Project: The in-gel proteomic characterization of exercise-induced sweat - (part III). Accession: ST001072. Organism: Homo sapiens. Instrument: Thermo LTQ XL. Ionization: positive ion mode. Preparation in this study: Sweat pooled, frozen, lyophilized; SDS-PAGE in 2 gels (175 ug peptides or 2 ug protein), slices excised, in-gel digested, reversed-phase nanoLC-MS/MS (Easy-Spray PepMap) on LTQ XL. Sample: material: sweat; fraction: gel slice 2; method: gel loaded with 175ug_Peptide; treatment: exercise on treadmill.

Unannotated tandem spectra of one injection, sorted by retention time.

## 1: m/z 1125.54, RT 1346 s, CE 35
1107.54 100
1106.82 41
1090.47 20
1108.55 20
617.38 19
925.45 17
525.43 17
1089.32 12
725.50 10
745.31 9
1063.90 8
979.56 8
634.25 8
926.45 8
764.50 7
1081.08 6
1104.38 6
978.70 5

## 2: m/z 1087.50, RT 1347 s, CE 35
959.53 100
1069.60 28
1068.86 14
629.39 14
942.53 10
941.47 8
1070.55 8
1052.42 5
1051.39 5
1050.58 5

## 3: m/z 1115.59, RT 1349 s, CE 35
987.64 100
1097.59 94
969.53 45
1098.69 23
1096.81 20
1000.87 13
986.36 11
858.67 10
1080.35 9
1055.12 8
968.85 8
1067.07 7
545.50 7
840.50 5
1042.91 5
841.39 5
970.32 5
1061.97 5

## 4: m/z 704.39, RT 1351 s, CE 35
686.22 100
668.12 15
476.32 14
694.48 12
695.32 12
589.68 11
684.31 10
660.21 8
540.27 7
682.13 7
445.25 6
610.84 6
673.68 5
687.47 5
676.34 5
657.96 5
558.33 5
609.87 4

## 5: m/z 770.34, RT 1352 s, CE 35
752.62 100
696.62 81
751.69 62
760.63 44
761.61 31
676.06 26
697.70 22
705.58 22
675.35 22
655.97 16
687.69 15
750.39 15
688.51 14
676.87 13
734.10 13
746.58 12
735.26 10
726.17 9

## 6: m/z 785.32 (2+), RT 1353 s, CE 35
767.09 100
768.11 56
770.08 30
748.49 19
761.52 19
766.27 18
775.61 14
691.25 14
749.44 13
754.74 13
758.53 12
671.30 11
670.54 10
765.65 10
771.09 9
755.58 8
739.87 8
764.05 8

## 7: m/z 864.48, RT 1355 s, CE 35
846.17 100
847.08 51
749.93 43
845.16 28
828.24 17
652.48 14
827.40 11
830.85 11
837.04 11
832.07 10
800.69 10
844.02 9
775.92 9
807.56 9
799.42 9
373.38 8
390.19 8
834.13 8

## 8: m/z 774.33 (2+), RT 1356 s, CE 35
756.05 100
756.94 50
659.80 27
759.52 22
765.42 19
701.50 17
657.74 16
755.20 16
758.89 15
738.15 13
746.53 12
751.77 11
741.61 10
743.38 10
692.65 10
754.11 9
739.30 9
749.81 9

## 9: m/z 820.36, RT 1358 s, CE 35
634.46 100
801.99 88
802.66 65
803.55 43
785.45 38
705.89 29
801.09 25
784.25 24
790.33 24
633.85 14
770.97 13
799.87 13
726.00 10
767.28 10
804.90 9
616.31 8
786.45 7
773.69 7

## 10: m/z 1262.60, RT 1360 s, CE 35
820.44 100
1244.73 71
634.34 47
1244.09 35
1232.80 26
1245.70 21
1226.59 17
1227.61 10
803.48 9
1062.60 8
969.59 7
802.33 7
1232.14 7
403.27 7
617.35 6
949.47 6
616.49 6
1214.49 6

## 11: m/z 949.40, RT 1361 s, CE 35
931.36 100
820.37 29
634.40 19
913.52 7
932.52 5

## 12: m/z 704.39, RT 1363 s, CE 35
685.99 100
686.97 30
694.79 22
476.32 20
667.71 18
589.93 18
674.09 16
426.98 16
684.08 14
689.13 13
695.61 13
260.08 11
676.94 10
668.42 9
679.94 9
665.94 9
664.81 9
540.32 8

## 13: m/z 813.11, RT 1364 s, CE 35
602.08 100
795.04 50
797.46 21
604.16 21
794.32 18
793.68 16
776.52 16
698.74 14
796.01 13
788.37 12
798.27 11
719.06 9
792.41 8
513.13 8
767.93 7
783.32 6
803.56 6
718.40 5

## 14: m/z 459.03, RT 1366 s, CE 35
352.11 100
441.04 94
382.94 62
442.16 46
338.96 25
250.11 20
364.95 17
440.19 17
431.03 15
422.77 14
401.09 14
414.83 12
449.41 11
430.03 11
353.13 10
413.44 9
280.96 9
439.52 8

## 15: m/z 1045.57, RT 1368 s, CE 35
1027.59 100
1015.63 37
1028.68 34
1001.55 28
758.50 17
1010.55 9
997.64 9
741.54 9
1009.63 8
521.24 7
845.43 7
983.61 6
827.52 4
828.54 4
698.54 4

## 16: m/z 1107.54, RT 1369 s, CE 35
1042.61 100
1089.48 65
1090.47 61
1043.66 56
616.39 47
487.31 45
1088.65 32
1072.54 25
1063.37 20
908.72 12
1073.48 11
734.26 11
1033.51 11
422.26 10
1055.54 9
992.71 8
1087.60 8
716.27 8

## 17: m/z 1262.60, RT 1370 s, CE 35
1244.59 100
820.44 90
634.36 43
1232.71 25
1245.69 17
1243.82 17
1214.43 11
1226.11 8
1227.50 8
803.48 8
617.28 5
1226.75 5
1231.98 5
1184.62 5
785.23 5
802.47 4
969.71 4
1218.58 4

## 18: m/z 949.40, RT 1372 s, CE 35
931.47 100
634.32 24
820.42 24
930.78 16
913.27 13
621.34 7
932.37 7
929.74 5
834.60 4

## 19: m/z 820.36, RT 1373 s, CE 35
802.30 100
634.35 75
803.41 30
801.41 30
785.47 25
784.42 21
577.43 18
790.35 10
705.93 9
760.34 8
789.48 8
795.80 8
783.64 8
771.71 8
800.72 7
774.73 7
773.73 7
804.48 7

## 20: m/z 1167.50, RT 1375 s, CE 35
1150.43 100
1149.42 43
1107.52 22
1148.76 20
1123.33 17
1068.65 15
1122.28 14
1132.46 12
1131.51 12
1130.75 12
878.59 11
521.44 10
1113.37 7
812.44 6
1136.61 5
1106.55 5
1139.00 5
1104.15 5

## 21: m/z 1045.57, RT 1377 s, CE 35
1027.59 100
1028.62 36
1015.58 33
1001.62 27
758.62 16
1009.65 9
997.60 9
741.40 8
1010.59 8
845.54 8
521.24 7
828.44 5
983.67 5
698.42 5
634.34 4
827.48 4

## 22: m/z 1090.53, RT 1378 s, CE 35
1073.52 100
1072.55 96
1046.56 60
1071.59 40
1045.56 32
1015.64 17
631.19 13
916.34 13
1055.57 12
1059.57 11
1056.60 10
890.46 10
1044.91 10
614.55 9
687.24 8
961.52 8
1027.38 8
716.31 8

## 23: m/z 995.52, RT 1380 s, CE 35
977.51 100
849.42 90
625.30 70
720.41 58
976.82 45
754.47 44
867.59 44
831.40 28
736.34 27
635.32 26
764.31 22
557.40 17
472.23 17
607.30 17
439.20 15
866.92 15
479.17 14
617.24 12

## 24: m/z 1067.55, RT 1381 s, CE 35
911.45 100
1049.59 49
1023.57 47
1037.47 17
893.49 15
867.44 13
1007.53 12
1048.71 11
1005.49 8
1031.66 7
1050.68 6
852.51 4
993.58 4

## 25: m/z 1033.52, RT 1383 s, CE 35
989.41 100
1015.57 98
577.26 61
1016.50 27
1014.77 19
905.48 18
997.45 12
391.21 11
887.64 10
972.60 8
998.43 8
971.65 7
819.55 7
1002.45 7
802.25 6
758.30 6
560.36 6
1003.48 5

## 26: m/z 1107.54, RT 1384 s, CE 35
1042.59 100
1089.57 57
1043.61 53
1088.79 40
616.44 39
1090.51 37
487.36 30
1072.56 28
1063.40 22
908.67 15
1047.48 14
674.24 13
1046.51 12
893.54 10
1071.42 10
598.43 10
1073.49 9
734.42 9

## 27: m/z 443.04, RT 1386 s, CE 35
266.02 100
199.99 33
426.04 32
265.01 28
425.23 16
323.11 15
336.05 12
424.27 10
232.06 9
155.96 6

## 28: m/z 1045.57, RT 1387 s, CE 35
1027.66 100
1028.60 39
1015.57 38
1001.60 32
1027.01 21
758.60 17
1009.65 10
1010.55 10
997.73 9
741.45 8
845.48 8
521.31 7
983.58 7
828.62 6
698.53 5
634.28 4
827.45 4

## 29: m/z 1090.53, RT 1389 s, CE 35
1072.53 100
1073.59 100
1046.54 60
1045.48 33
1071.29 25
961.51 13
1015.48 12
716.30 12
1055.60 11
890.50 11
1028.43 11
631.24 11
916.37 10
614.41 10
1059.54 9
1054.61 9
1027.41 8
1011.71 8

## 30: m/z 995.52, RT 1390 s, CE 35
977.60 100
867.35 66
849.45 66
625.27 65
754.37 47
736.38 38
720.54 38
976.96 35
831.38 31
635.25 24
764.34 18
702.32 16
439.26 15
607.32 15
848.77 13
557.26 12
882.42 11
959.45 11

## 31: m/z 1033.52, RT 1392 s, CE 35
1015.54 100
989.48 95
577.40 54
905.46 25
1014.64 21
1016.51 20
997.33 15
887.52 12
391.25 9
819.48 8
758.32 7
972.62 7
973.39 6
998.47 6
542.37 5
1003.04 5
918.67 5
560.30 4

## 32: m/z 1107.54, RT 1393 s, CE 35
1042.61 100
1089.44 66
1043.67 49
1090.50 35
616.53 30
1063.33 25
487.44 22
1072.54 19
1088.64 18
1045.39 14
908.45 14
1046.45 13
1047.43 11
1062.40 9
674.14 9
1070.83 8
1003.71 8
1071.61 8

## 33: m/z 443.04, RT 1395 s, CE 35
266.00 100
200.01 35
426.08 32
265.01 29
425.28 21
322.99 17
336.05 12
231.98 9
424.15 7
156.04 7

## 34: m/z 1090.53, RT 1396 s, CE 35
1072.57 100
1073.54 89
1046.54 52
1045.55 30
1071.49 27
1028.61 13
1055.56 13
916.29 12
1015.48 11
1059.61 11
1011.46 11
614.26 11
961.44 11
631.37 10
716.35 10
1054.57 9
1053.39 9
890.51 8

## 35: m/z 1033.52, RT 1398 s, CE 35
1015.59 100
989.48 100
577.38 64
1014.87 49
1016.55 24
905.55 23
997.55 20
887.56 18
391.29 14
1002.51 11
758.26 11
1003.59 10
996.83 8
998.49 7
776.35 7
972.71 7
918.60 6
819.50 6

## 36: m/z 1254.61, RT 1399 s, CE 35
1236.60 100
1224.62 27
1219.62 21
1218.59 18
1237.64 18
1206.75 16
1050.48 7
876.58 6
675.40 5
963.54 5
1188.69 4

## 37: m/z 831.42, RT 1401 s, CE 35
703.40 100
685.30 37
813.38 25
542.37 4

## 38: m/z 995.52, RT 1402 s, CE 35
977.59 100
849.50 71
625.34 55
867.41 52
754.48 39
720.52 34
736.43 32
635.39 23
976.82 22
831.40 21
557.26 20
607.31 17
764.38 14
848.82 13
702.44 12
958.85 11
479.16 11
461.05 10

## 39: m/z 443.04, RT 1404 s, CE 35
265.99 100
426.05 38
200.00 35
264.97 31
425.13 17
322.99 17
336.11 13
232.07 10
424.09 6
155.99 6

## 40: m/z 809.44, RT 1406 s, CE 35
625.33 100
791.50 92
790.79 53
663.42 49
645.27 40
375.24 39
435.06 33
538.34 30
520.25 30
461.07 29
532.24 28
530.12 28
548.24 26
407.18 23
459.25 23
346.07 22
417.16 21
479.25 19

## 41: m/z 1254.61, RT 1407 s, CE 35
1236.61 100
1224.79 24
1237.71 22
1219.61 20
1206.67 17
1218.60 15
963.59 5
1050.58 4
1188.63 4

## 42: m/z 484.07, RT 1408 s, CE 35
467.06 100
466.11 75
393.16 51
322.99 50
465.32 40
377.19 28
200.03 18
425.17 18
368.12 18
232.00 18
273.10 17
307.04 15
474.97 15
258.16 14
375.08 14
234.08 14
376.57 13
468.13 13

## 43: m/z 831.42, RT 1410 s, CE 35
703.36 100
685.37 30
813.32 28
570.28 5

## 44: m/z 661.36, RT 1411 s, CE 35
643.48 100
642.71 58
644.42 42
631.24 24
651.82 22
640.94 17
617.42 17
625.27 13
546.94 12
626.19 12
645.57 10
615.24 10
624.55 10
446.34 9
627.23 8
630.05 8
622.98 8
646.54 8

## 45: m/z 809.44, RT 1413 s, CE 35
791.44 100
625.28 69
375.24 32
538.20 31
663.32 28
645.29 28
530.26 22
520.35 21
459.11 19
532.34 18
435.27 18
790.31 17
548.47 17
772.77 17
479.21 16
407.27 15
417.12 14
694.85 14

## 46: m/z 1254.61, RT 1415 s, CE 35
1236.66 100
1224.59 29
1219.57 24
1237.73 24
1218.57 19
1206.65 18
1235.97 15
963.58 7
732.43 7
876.61 5
1212.62 5
675.23 5
1188.57 5
1217.61 4
774.50 4

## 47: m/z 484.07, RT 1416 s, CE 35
467.05 100
466.04 84
393.01 58
323.02 51
377.16 43
465.30 33
424.91 26
232.04 22
200.00 21
307.12 19
272.99 18
452.02 16
302.08 16
423.11 15
334.05 14
468.16 14
389.95 14
183.89 13

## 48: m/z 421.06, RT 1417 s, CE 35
210.05 100
402.68 38
404.13 33
403.44 26
377.01 7
385.08 5
392.19 5
412.27 4
315.13 4

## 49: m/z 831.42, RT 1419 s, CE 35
703.42 100
685.41 36
813.55 21
812.67 18
702.79 10
542.34 5
716.81 5
588.43 4
570.34 4

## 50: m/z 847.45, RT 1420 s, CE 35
829.58 100
701.25 82
817.44 53
631.50 49
828.76 44
599.31 32
828.11 29
810.98 21
573.36 20
732.85 20
671.38 19
719.41 17
816.70 17
830.63 15
803.50 15
799.61 13
798.89 11
288.22 11

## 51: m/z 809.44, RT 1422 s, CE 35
791.52 100
625.27 89
790.73 70
663.34 53
645.27 42
375.25 40
538.28 40
773.23 34
530.21 33
435.10 31
520.35 29
548.33 27
479.16 22
694.80 22
459.19 21
532.27 19
503.13 19
550.17 18

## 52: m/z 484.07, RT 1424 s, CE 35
467.06 100
466.00 83
393.06 51
323.00 50
377.16 41
465.22 27
273.07 21
425.12 19
307.03 17
232.01 17
451.93 16
447.80 15
368.07 15
200.02 14
375.07 13
234.00 13
258.14 13
334.23 12

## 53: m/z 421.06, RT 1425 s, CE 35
210.01 100
403.99 44
403.04 40
402.08 11
377.00 9
375.15 5
386.23 4
411.35 4
387.10 4

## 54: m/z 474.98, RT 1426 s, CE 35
457.91 100
457.01 39
295.87 20
266.03 19
456.23 15
298.00 9
439.13 9
263.94 6
430.97 6
365.89 5
429.90 4

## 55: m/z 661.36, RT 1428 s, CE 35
643.44 100
642.76 67
644.46 46
651.67 23
625.62 22
546.89 22
642.15 21
640.86 21
631.26 20
624.78 17
616.81 15
446.32 12
646.61 12
645.52 12
601.34 10
628.76 10
633.85 10
627.40 10

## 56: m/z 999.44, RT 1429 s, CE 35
981.29 100
670.30 54
884.44 45
980.41 39
982.24 29
962.65 21
542.33 19
969.51 16
785.44 15
835.29 13
963.50 12
938.86 11
621.35 10
866.54 9
752.30 8
955.89 8
952.61 8
721.50 8

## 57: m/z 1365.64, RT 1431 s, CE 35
1348.69 100
1347.71 36
858.49 31
1335.72 18
1330.55 17
841.49 16
840.39 13
1150.65 9
1346.90 9
1331.59 9
417.21 8
730.53 7
802.34 5
949.44 5
1312.63 5
1320.69 5
931.56 5
987.67 4

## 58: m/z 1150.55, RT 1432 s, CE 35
1133.55 100
858.50 53
1132.52 50
840.66 37
841.53 36
1115.54 20
417.28 17
1131.52 17
1114.27 13
1106.54 10
1116.43 8
1090.23 8
730.56 8
1105.61 8
734.28 7
1113.17 6
987.35 6
975.93 5

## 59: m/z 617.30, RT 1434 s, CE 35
417.27 100
600.28 81
599.13 80
582.44 33
400.24 20
587.16 18
399.27 18
382.18 16
598.13 15
583.41 12
383.19 12
503.03 11
580.72 10
340.27 9
572.95 9
607.87 9
272.18 9
366.23 9

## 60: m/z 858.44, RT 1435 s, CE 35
841.45 100
840.45 94
839.65 20
823.51 7
821.88 6
743.92 6
730.38 6
824.51 6
417.30 6
780.41 5
837.82 4
